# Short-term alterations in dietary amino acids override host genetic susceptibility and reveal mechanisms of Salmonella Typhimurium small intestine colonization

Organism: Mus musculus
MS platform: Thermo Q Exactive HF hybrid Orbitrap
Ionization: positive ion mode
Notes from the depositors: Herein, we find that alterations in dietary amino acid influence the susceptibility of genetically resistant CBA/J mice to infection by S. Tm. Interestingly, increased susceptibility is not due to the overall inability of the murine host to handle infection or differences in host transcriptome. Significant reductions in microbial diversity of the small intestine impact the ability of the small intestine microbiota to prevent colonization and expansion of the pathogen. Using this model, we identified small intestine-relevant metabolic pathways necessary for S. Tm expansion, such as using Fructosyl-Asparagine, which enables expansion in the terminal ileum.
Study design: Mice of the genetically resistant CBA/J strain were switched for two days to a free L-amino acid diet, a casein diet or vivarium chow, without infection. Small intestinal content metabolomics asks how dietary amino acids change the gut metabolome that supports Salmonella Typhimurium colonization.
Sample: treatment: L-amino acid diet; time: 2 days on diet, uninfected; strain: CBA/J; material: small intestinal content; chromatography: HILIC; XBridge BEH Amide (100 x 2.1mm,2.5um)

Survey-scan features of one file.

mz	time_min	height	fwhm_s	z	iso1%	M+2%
116.5107	3.76	4.6e5	17	-	-	-
118.0650	3.76	3.4e5	5	-	-	-
1040.1031	3.76	2.0e6	15	2	116	-
202.1801	3.76	3.6e5	9	-	-	-
500.2838	3.77	2.0e6	17	-	-	-
210.1358	3.77	4.5e5	14	-	-	-
199.1481	3.77	8.7e5	12	-	-	-
530.2058	3.77	6.5e5	19	-	-	-
263.1422	3.77	6.2e5	11	-	-	-
169.1011	3.77	6.0e5	16	-	-	-
537.4701	3.77	4.3e5	19	-	-	-
680.4795	3.77	4.0e5	10	-	-	-
197.1325	3.77	3.8e5	5	-	-	-
130.0975	3.77	1.3e6	5	-	-	-
208.0638	3.77	7.0e5	14	-	-	-
534.3091	3.78	1.0e6	3	-	-	-
516.2761	3.78	5.6e5	23	-	-	-
145.1012	3.79	5.5e5	4	-	-	-
533.5558	3.79	4.4e5	20	-	-	-
516.2807	3.79	5.4e5	9	-	-	-
533.2806	3.80	8.3e5	6	-	-	-
516.2437	3.80	3.4e5	7	-	-	-
533.3488	3.81	3.3e6	1	1	29	-
464.2630	3.81	7.6e5	15	-	-	-
533.2737	3.82	4.8e5	1	-	-	-
534.3522	3.83	9.8e5	3	-	-	-
516.3173	3.83	4.6e5	3	-	-	-
826.5105	3.83	4.3e5	10	-	-	-
534.3590	3.83	4.4e5	1	-	-	-
467.2499	3.84	3.0e5	6	-	-	-
74.0963	3.86	1.6e6	4	-	-	-
531.3096	3.86	3.3e6	12	-	-	-
825.5070	3.86	8.3e5	12	-	-	-
227.1428	3.86	4.4e5	2	-	-	-
427.2912	3.87	1.1e6	7	1	28	-
538.2804	3.88	1.2e6	77	-	-	-
125.0709	3.88	3.5e5	7	-	-	-
105.1040	3.88	1.5e6	7	1	8	-
316.2228	3.88	1.3e6	8	1	19	-
126.0660	3.88	3.4e5	2	-	-	-
